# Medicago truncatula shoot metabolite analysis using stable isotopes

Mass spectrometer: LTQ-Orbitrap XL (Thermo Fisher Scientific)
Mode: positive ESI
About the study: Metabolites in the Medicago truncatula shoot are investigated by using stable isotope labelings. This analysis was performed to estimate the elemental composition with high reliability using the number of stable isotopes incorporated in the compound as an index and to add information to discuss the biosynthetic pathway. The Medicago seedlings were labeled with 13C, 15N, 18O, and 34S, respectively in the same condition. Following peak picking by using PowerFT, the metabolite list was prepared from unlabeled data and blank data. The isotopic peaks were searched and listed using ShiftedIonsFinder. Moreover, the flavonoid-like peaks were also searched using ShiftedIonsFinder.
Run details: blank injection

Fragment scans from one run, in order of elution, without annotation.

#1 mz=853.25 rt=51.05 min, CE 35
strong (>30%): 355.06 357.11 816.90 817.84 834.42
medium (5-30%): 356.19 371.24 504.15 638.38 807.58

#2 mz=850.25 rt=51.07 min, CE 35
strong (>30%): 355.11 814.62
medium (5-30%): 267.02 281.20 341.09 370.98 429.06 445.00 502.95 576.78

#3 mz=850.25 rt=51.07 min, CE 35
strong (>30%): 355.26 489.16 603.03 705.39 793.48 805.67 807.45 814.96 815.74 833.62

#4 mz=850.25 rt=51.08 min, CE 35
strong (>30%): 355.15 356.09 815.76
medium (5-30%): 281.15 371.19 446.01 503.01 504.04 814.96 816.74

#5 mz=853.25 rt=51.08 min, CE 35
strong (>30%): 355.05 357.16 817.58
medium (5-30%): 356.16 370.94 447.97 806.69 816.86 834.53 835.53

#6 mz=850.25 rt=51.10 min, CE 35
strong (>30%): 355.14 814.65
medium (5-30%): 267.15 281.12 371.05 429.15 444.98 502.92 576.66 814.02

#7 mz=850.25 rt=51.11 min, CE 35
strong (>30%): 355.22 471.35 637.44 805.39 815.38 832.77 833.79
medium (5-30%): 521.49 559.21 568.64

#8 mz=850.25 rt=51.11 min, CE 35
strong (>30%): 355.08 356.08 815.74 816.75
medium (5-30%): 281.14 357.14 371.08 446.11 503.08 504.05

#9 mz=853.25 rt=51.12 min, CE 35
strong (>30%): 355.26 356.19 357.10 816.80 817.66
medium (5-30%): 371.15 446.96 503.97 816.17 834.61

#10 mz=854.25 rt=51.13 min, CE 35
strong (>30%): 356.18 357.19 817.40 818.00 818.64
medium (5-30%): 355.13 358.08 373.12 446.84 835.30

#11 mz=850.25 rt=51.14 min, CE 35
strong (>30%): 355.06 445.02 814.72
medium (5-30%): 281.16 341.11 371.13 429.01 503.11 576.76 813.97

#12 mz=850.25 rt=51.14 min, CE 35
strong (>30%): 355.16 356.22 637.51 723.39 805.36 805.99 807.84 815.53 828.80 833.58

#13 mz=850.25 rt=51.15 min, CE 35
strong (>30%): 355.15 356.15 815.13 815.79 816.63
medium (5-30%): 281.13 357.24 370.96 428.99 444.92

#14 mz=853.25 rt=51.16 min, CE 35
strong (>30%): 355.18 816.07 816.71 817.61
medium (5-30%): 281.24 283.16 356.18 357.14 806.52 807.57

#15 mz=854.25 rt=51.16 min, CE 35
strong (>30%): 817.65 818.55
medium (5-30%): 281.08 283.08 355.21 356.19 357.24 358.18 431.20 835.83

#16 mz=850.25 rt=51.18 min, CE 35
strong (>30%): 355.08 814.70
medium (5-30%): 281.23 341.10 371.00 429.04 445.04 502.97 576.78 813.97

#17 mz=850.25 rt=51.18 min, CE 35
strong (>30%): 637.27 689.43 703.46 793.48 805.63 807.49 814.74 815.50 832.88 833.74

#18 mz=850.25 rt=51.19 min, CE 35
strong (>30%): 355.10 356.15 815.67 816.65
medium (5-30%): 281.15 357.19 370.96 444.97 446.02 814.96

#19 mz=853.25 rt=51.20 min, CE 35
strong (>30%): 355.07 357.10 816.78
medium (5-30%): 281.20 356.18 445.10 505.16 815.99 817.85 834.71

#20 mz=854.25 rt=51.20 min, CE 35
strong (>30%): 817.46 818.77
medium (5-30%): 281.23 355.17 356.17 357.16 358.07 505.18 818.12 835.45

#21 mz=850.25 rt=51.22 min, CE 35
strong (>30%): 355.08 814.65
medium (5-30%): 267.10 281.15 341.15 370.97 429.13 444.97 502.91 813.84

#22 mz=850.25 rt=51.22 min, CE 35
strong (>30%): 355.25 371.20 430.32 586.78 637.41 705.46 805.39 815.14 815.88 833.83

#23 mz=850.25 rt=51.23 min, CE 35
strong (>30%): 355.08 356.14 815.66
medium (5-30%): 281.18 371.01 430.04 445.01 445.97 503.97 814.94

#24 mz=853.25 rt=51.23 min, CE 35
strong (>30%): 355.07 816.68 817.63
medium (5-30%): 281.17 356.12 357.08 370.94 447.12 505.16 815.87

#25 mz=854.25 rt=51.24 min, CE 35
strong (>30%): 817.91 818.60
medium (5-30%): 281.09 283.25 354.99 356.08 357.04 373.12 431.08 835.75

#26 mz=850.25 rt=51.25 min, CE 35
strong (>30%): 355.11 814.59
medium (5-30%): 267.19 281.17 341.02 370.95 429.08 445.01 502.90 576.58

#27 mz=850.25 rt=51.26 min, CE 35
strong (>30%): 355.28 356.14 805.56 815.78 833.72
medium (5-30%): 281.17 637.39 790.47 791.54 828.32

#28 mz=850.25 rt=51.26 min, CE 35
strong (>30%): 355.14 815.57
medium (5-30%): 281.13 356.19 371.03 372.04 429.17 577.68 814.65 816.75

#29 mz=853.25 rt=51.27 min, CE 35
strong (>30%): 355.11 356.14 357.19 816.70 817.64
medium (5-30%): 281.15 447.02 504.96 815.89 835.53

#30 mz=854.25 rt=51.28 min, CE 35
strong (>30%): 817.90 818.67
medium (5-30%): 355.17 356.23 357.18 358.24 359.19 447.21 504.97 835.61

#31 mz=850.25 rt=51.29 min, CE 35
strong (>30%): 355.08 445.00 814.14 814.76
medium (5-30%): 267.21 281.23 341.15 370.99 429.01 503.07

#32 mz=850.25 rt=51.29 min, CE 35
strong (>30%): 355.09 356.27 489.29 575.88 637.29 805.60 806.50 815.64
medium (5-30%): 429.14 703.51

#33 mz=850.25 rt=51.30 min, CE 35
strong (>30%): 355.13 815.60
medium (5-30%): 281.22 356.15 371.06 445.25 446.06 504.11 814.81 816.81

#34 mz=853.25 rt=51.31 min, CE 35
strong (>30%): 355.14 356.18 816.06 816.70 817.58
medium (5-30%): 281.09 357.25 371.06 447.11 505.12

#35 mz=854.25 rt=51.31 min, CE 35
strong (>30%): 818.32
medium (5-30%): 355.10 356.15 357.25 358.13 359.19 372.90 431.08 445.94 819.10

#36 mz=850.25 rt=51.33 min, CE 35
strong (>30%): 281.12 355.09 814.67
medium (5-30%): 341.17 371.09 429.10 445.03 502.94 576.66 813.91

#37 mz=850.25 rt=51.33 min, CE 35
strong (>30%): 355.12 637.41 805.65 815.46 833.73
medium (5-30%): 281.03 586.75 587.73 705.56 832.57

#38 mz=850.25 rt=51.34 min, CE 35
strong (>30%): 355.12 356.17 815.74 816.61
medium (5-30%): 281.17 357.12 370.98 444.94 503.96 815.03

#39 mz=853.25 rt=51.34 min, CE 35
strong (>30%): 355.08 357.11 816.17 816.79 817.77
medium (5-30%): 281.10 356.18 431.04 505.12 834.58

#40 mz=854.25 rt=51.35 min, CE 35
strong (>30%): 817.51 818.53
medium (5-30%): 283.24 355.11 356.19 357.10 358.03 431.01 446.21 447.19

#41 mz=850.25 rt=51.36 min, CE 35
strong (>30%): 355.17 814.61
medium (5-30%): 267.17 281.11 341.19 371.01 429.13 445.08 503.09 576.95

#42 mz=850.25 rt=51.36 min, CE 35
strong (>30%): 637.25 805.65 815.44 832.38 833.61
medium (5-30%): 267.10 355.20 356.28 504.13 833.00

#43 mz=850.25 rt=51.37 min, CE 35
strong (>30%): 355.11 815.60
medium (5-30%): 281.15 356.16 371.03 372.10 429.03 445.08 503.20 816.81

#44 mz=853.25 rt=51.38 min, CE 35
strong (>30%): 355.16 356.29 357.17 816.54 817.59
medium (5-30%): 282.22 341.12 505.13 834.61 835.82

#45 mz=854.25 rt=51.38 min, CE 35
strong (>30%): 357.08 817.80 818.70
medium (5-30%): 282.21 283.20 355.21 356.16 358.16 447.02 505.05

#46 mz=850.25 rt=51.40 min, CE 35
strong (>30%): 281.17 355.06 814.71
medium (5-30%): 341.13 370.99 428.97 444.95 502.91 576.82 814.04

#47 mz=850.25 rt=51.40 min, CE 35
strong (>30%): 355.01 356.04 489.46 637.24 705.68 805.72 814.91 815.75 833.77
medium (5-30%): 444.84

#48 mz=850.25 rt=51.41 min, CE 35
strong (>30%): 355.11 815.64
medium (5-30%): 281.17 356.12 371.03 429.07 445.16 503.03 504.03 816.72

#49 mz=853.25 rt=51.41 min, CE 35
strong (>30%): 355.18 816.67 817.61
medium (5-30%): 267.06 281.14 356.18 357.12 429.18 431.17 816.00

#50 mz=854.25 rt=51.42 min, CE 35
strong (>30%): 818.08 818.86
medium (5-30%): 283.13 355.15 356.11 357.02 373.06 447.08 505.99 579.55

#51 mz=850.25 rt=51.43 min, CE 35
strong (>30%): 355.12 814.63
medium (5-30%): 267.21 281.15 341.06 371.01 429.12 445.06 502.89 813.87

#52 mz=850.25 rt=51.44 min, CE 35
strong (>30%): 281.23 355.04 356.13 637.44 815.84
medium (5-30%): 371.99 571.96 762.62 805.67 833.47

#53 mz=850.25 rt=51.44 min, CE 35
strong (>30%): 355.17 815.69
medium (5-30%): 281.13 356.14 371.00 430.11 446.05 503.94 814.97 816.66

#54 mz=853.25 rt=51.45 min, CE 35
strong (>30%): 816.59
medium (5-30%): 281.15 355.02 356.17 357.19 430.11 430.97 447.00 504.89 817.67

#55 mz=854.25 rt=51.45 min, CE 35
strong (>30%): 357.13 817.72 818.72
medium (5-30%): 281.18 355.03 356.09 358.19 373.20 431.20 505.88

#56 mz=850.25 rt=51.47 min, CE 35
strong (>30%): 355.13 814.68
medium (5-30%): 267.16 281.16 341.16 370.99 429.03 445.01 502.92 576.87

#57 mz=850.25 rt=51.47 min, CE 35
strong (>30%): 637.42 805.53 832.95 833.67
medium (5-30%): 355.20 489.44 739.44 791.40 815.30 827.84

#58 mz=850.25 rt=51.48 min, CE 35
strong (>30%): 355.11 356.16 357.17 815.67 816.57
medium (5-30%): 281.15 371.05 429.09 502.98 815.04

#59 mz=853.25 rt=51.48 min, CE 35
strong (>30%): 355.14 816.66 817.74
medium (5-30%): 281.22 356.12 357.12 444.96 505.13 578.73 815.81

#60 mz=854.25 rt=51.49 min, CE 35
strong (>30%): 818.68 835.86
medium (5-30%): 356.19 357.16 371.27 429.91 633.37 817.28 818.06 836.78

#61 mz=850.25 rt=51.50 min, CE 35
strong (>30%): 281.12 355.13 445.00 814.62
medium (5-30%): 267.06 341.15 370.96 429.02 502.91 576.82

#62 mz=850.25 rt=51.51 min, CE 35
strong (>30%): 281.14 355.24 356.11 531.62 637.44 703.42 805.43 815.49 833.56
medium (5-30%): 723.46

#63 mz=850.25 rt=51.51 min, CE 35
strong (>30%): 355.09 815.66
medium (5-30%): 281.11 356.12 371.09 429.07 446.00 503.97 814.83 816.71

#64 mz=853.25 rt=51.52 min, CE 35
strong (>30%): 355.20 357.14 816.63
medium (5-30%): 281.19 356.16 431.05 447.09 504.98 817.80 834.79

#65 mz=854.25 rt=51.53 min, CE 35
strong (>30%): 795.97 818.25 818.86 835.75
medium (5-30%): 283.17 355.33 356.16 357.27 807.49 825.67

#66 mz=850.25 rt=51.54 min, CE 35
strong (>30%): 281.16 355.10 444.97 814.58
medium (5-30%): 267.13 341.21 371.03 429.11 502.97 576.64

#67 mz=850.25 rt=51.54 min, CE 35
strong (>30%): 356.14 805.56 815.34 815.98 833.46 834.32
medium (5-30%): 321.31 355.30 489.47 637.70

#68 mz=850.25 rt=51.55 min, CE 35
strong (>30%): 355.10 356.12 815.10 815.71
medium (5-30%): 281.13 371.01 430.10 446.01 503.97 816.77

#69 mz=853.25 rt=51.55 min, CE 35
strong (>30%): 355.08 816.59 817.63
medium (5-30%): 281.13 356.15 357.21 372.99 431.07 447.00 505.03

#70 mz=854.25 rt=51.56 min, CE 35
strong (>30%): 818.17 818.79
medium (5-30%): 283.18 355.13 356.15 357.07 373.27 431.16 835.68 836.69

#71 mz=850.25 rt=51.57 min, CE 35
strong (>30%): 355.14 814.60
medium (5-30%): 267.04 281.15 341.04 371.07 429.05 444.92 502.90 576.72

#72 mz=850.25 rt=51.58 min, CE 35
strong (>30%): 267.21 355.13 815.80 833.44
medium (5-30%): 281.06 356.07 371.24 637.20 703.38 815.18

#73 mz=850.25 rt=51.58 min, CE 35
strong (>30%): 355.10 356.17 815.64 816.73
medium (5-30%): 281.12 357.12 371.01 445.02 446.07 504.04

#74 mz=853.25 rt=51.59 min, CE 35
strong (>30%): 816.59
medium (5-30%): 281.18 355.10 356.08 357.23 358.34 371.98 444.95 503.98 817.91

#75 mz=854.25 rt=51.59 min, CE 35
strong (>30%): 357.21 818.16 818.95
medium (5-30%): 355.07 356.25 358.22 359.26 507.01 817.31 836.65

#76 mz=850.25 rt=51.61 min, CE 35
strong (>30%): 355.10 814.67
medium (5-30%): 267.06 281.16 371.05 429.04 444.99 502.93 576.73 813.89

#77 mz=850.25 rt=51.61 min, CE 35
strong (>30%): 355.10 356.18 577.94 637.36 805.54 815.83 833.64
medium (5-30%): 371.44 445.84 519.63

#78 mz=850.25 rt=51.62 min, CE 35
strong (>30%): 355.13 356.12 357.07 815.64 816.71
medium (5-30%): 281.11 371.07 429.05 444.91 504.02

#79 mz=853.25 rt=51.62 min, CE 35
strong (>30%): 355.06 816.53
medium (5-30%): 281.12 356.07 357.10 371.36 373.16 446.21 504.91 817.75

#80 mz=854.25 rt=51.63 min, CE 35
strong (>30%): 357.09 597.61 818.04 818.82 835.66 836.57
medium (5-30%): 282.15 433.21 615.10 795.98

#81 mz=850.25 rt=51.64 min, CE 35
strong (>30%): 281.16 355.12 444.96 814.57
medium (5-30%): 267.11 341.19 371.07 429.11 502.95 576.84

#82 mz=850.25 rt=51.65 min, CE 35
strong (>30%): 355.17 356.06 623.34 637.49 805.55 807.50 815.28 815.95 833.67
medium (5-30%): 829.39

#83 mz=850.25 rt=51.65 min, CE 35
strong (>30%): 355.05 815.61
medium (5-30%): 281.16 356.13 371.01 430.06 503.00 503.87 814.73 816.72

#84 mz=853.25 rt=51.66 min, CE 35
strong (>30%): 816.61
medium (5-30%): 281.24 355.09 356.08 357.22 371.09 445.04 447.06 505.00 578.70

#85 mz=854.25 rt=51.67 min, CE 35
strong (>30%): 818.43 835.69
medium (5-30%): 355.00 356.34 357.09 373.08 633.18 795.15 810.11 837.19

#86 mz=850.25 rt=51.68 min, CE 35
strong (>30%): 355.11 814.70
medium (5-30%): 267.17 281.20 371.12 429.00 444.99 502.99 576.71 814.02

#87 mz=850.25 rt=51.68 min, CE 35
strong (>30%): 355.07 637.35 638.53 703.40 705.55 721.39 723.33 763.44 805.73 833.23

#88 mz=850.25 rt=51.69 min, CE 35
strong (>30%): 355.12 356.11 357.19 815.71 816.69
medium (5-30%): 281.20 371.00 429.07 445.02 504.08

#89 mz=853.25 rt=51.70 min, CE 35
strong (>30%): 816.59
medium (5-30%): 281.20 355.10 356.18 357.17 444.94 504.94 578.69 815.62 817.69

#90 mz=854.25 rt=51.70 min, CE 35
strong (>30%): 357.19 818.02 818.67
medium (5-30%): 282.10 283.09 355.14 356.12 358.12 447.15 504.94

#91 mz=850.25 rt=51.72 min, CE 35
strong (>30%): 281.16 355.14 444.94 814.60
medium (5-30%): 267.19 341.15 371.10 429.01 502.94 576.83

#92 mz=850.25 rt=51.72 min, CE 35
strong (>30%): 281.26 356.11 637.37 805.59 814.75 815.64 833.67
medium (5-30%): 586.80 791.53 832.64

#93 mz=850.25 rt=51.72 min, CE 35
strong (>30%): 355.09 356.08 357.22 815.70 816.68
medium (5-30%): 281.15 370.97 429.04 444.94 445.99

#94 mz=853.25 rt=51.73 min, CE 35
strong (>30%): 816.67
medium (5-30%): 281.13 355.11 356.12 357.20 370.98 445.00 505.11 578.58 815.95

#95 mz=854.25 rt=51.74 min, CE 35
strong (>30%): 818.41 819.03
medium (5-30%): 355.58 357.15 358.11 447.08 633.26 835.56 836.78 839.19

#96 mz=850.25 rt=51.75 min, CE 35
strong (>30%): 281.17 355.13 444.91 814.72
medium (5-30%): 341.08 371.04 429.09 503.14 576.78 814.00

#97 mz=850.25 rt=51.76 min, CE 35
strong (>30%): 541.64 637.31 673.86 705.66 805.76 828.03 832.00 833.72
medium (5-30%): 776.77 832.82

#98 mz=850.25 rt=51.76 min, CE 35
strong (>30%): 355.13 356.15 815.54 816.54
medium (5-30%): 267.12 281.20 357.21 371.04 431.18 445.01

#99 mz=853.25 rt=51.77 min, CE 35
strong (>30%): 355.09 816.71
medium (5-30%): 356.13 357.16 370.83 373.14 431.10 504.99 815.97 817.65

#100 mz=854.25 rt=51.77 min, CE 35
strong (>30%): 818.48
medium (5-30%): 355.18 356.28 357.23 358.09 359.09 505.25 819.20 835.56 836.64
